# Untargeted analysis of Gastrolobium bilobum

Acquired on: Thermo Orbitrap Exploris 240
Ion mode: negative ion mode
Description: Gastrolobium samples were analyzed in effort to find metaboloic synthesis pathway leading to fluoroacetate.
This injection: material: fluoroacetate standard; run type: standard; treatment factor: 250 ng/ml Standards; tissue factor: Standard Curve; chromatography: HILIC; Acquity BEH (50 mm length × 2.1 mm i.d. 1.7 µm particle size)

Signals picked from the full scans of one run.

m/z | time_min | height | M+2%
227.059 | 1.29 | 4.9e4 | -
68.996 | 1.29 | 7.5e4 | -
297.957 | 1.29 | 4.0e4 | -
184.993 | 1.29 | 2.5e4 | -
251.020 | 1.29 | 2.5e4 | -
173.046 | 1.29 | 2.5e4 | -
156.018 | 1.29 | 2.4e4 | -
331.925 | 1.29 | 5.9e4 | -
317.831 | 1.29 | 3.2e4 | -
290.922 | 1.29 | 2.8e4 | -
140.986 | 1.29 | 2.7e4 | -
202.906 | 1.29 | 2.5e4 | -
160.966 | 1.30 | 8.5e4 | -
318.918 | 1.30 | 3.8e4 | -
227.054 | 1.30 | 4.2e4 | -
150.937 | 1.30 | 3.5e4 | -
222.935 | 1.30 | 6.3e4 | -
203.937 | 1.30 | 4.8e4 | -
216.088 | 1.30 | 3.6e4 | -
260.959 | 1.30 | 3.6e4 | -
344.921 | 1.30 | 2.8e4 | -
295.944 | 1.30 | 3.0e4 | -
302.944 | 1.30 | 2.7e4 | -
224.935 | 1.30 | 2.6e4 | -
261.000 | 1.31 | 1.1e5 | -
178.934 | 1.31 | 4.3e4 | -
255.881 | 1.31 | 2.7e4 | -
244.985 | 1.31 | 1.3e5 | -
192.972 | 1.31 | 4.0e4 | -
134.963 | 1.31 | 9.1e4 | -
264.939 | 1.31 | 3.9e4 | -
229.969 | 1.31 | 3.2e4 | -
255.915 | 1.31 | 2.9e4 | -
163.986 | 1.31 | 2.8e4 | -
202.950 | 1.31 | 2.6e4 | -
212.979 | 1.31 | 1.8e5 | -
205.932 | 1.31 | 1.1e5 | -
237.939 | 1.31 | 7.4e4 | -
216.945 | 1.31 | 3.4e4 | -
412.966 | 1.31 | 2.5e4 | -
184.993 | 1.31 | 2.5e4 | -
192.924 | 1.32 | 1.1e5 | -
178.928 | 1.32 | 1.0e5 | -
312.973 | 1.32 | 8.2e4 | -
215.039 | 1.32 | 7.2e4 | -
184.984 | 1.32 | 4.3e4 | -
161.982 | 1.32 | 2.4e5 | -
328.947 | 1.32 | 6.3e4 | -
136.960 | 1.32 | 3.6e4 | -
360.954 | 1.32 | 3.3e4 | -
334.892 | 1.32 | 2.9e4 | -
173.045 | 1.32 | 2.8e4 | -
82.029 | 1.32 | 2.6e4 | -
174.935 | 1.32 | 1.7e5 | -
68.996 | 1.32 | 7.5e4 | -
216.854 | 1.32 | 5.7e4 | -
101.981 | 1.32 | 4.4e4 | -
396.934 | 1.32 | 4.0e4 | -
174.988 | 1.32 | 3.8e4 | -
274.880 | 1.32 | 3.1e4 | -
166.994 | 1.32 | 3.1e4 | -
98.907 | 1.32 | 2.6e4 | -
66.010 | 1.32 | 9.7e4 | -
250.970 | 1.32 | 8.1e4 | -
57.976 | 1.32 | 6.6e4 | -
203.074 | 1.32 | 3.5e4 | -
192.929 | 1.32 | 2.9e4 | -
135.971 | 1.32 | 2.5e4 | -
117.929 | 1.33 | 1.2e5 | -
102.932 | 1.33 | 9.0e4 | -
280.967 | 1.33 | 7.7e4 | -
72.993 | 1.33 | 2.8e4 | -
137.892 | 1.33 | 2.5e4 | -
316.739 | 1.33 | 4.1e4 | -
196.853 | 1.33 | 3.5e4 | -
147.019 | 1.33 | 2.9e4 | -
255.088 | 1.33 | 2.8e4 | -
228.953 | 1.33 | 3.9e4 | -
197.029 | 1.33 | 4.5e4 | -
270.938 | 1.34 | 4.2e4 | -
83.931 | 1.34 | 3.2e4 | -
257.857 | 1.34 | 3.0e4 | -
174.954 | 1.34 | 2.9e4 | -
118.016 | 1.34 | 2.7e4 | -
158.975 | 1.34 | 5.3e4 | -
249.077 | 1.34 | 2.8e4 | -
497.167 | 1.34 | 1.8e5 | -
68.996 | 1.34 | 8.6e4 | -
296.941 | 1.34 | 6.8e4 | -
519.150 | 1.34 | 6.1e4 | -
535.123 | 1.34 | 2.5e4 | -
173.926 | 1.35 | 1.7e5 | -
348.954 | 1.35 | 3.3e4 | -
270.136 | 1.35 | 2.8e4 | -
155.874 | 1.35 | 2.4e4 | -
555.220 | 1.35 | 5.3e4 | -
364.928 | 1.35 | 3.6e4 | -
236.831 | 1.35 | 2.6e4 | -
189.932 | 1.35 | 2.5e4 | -
100.926 | 1.35 | 4.1e4 | -
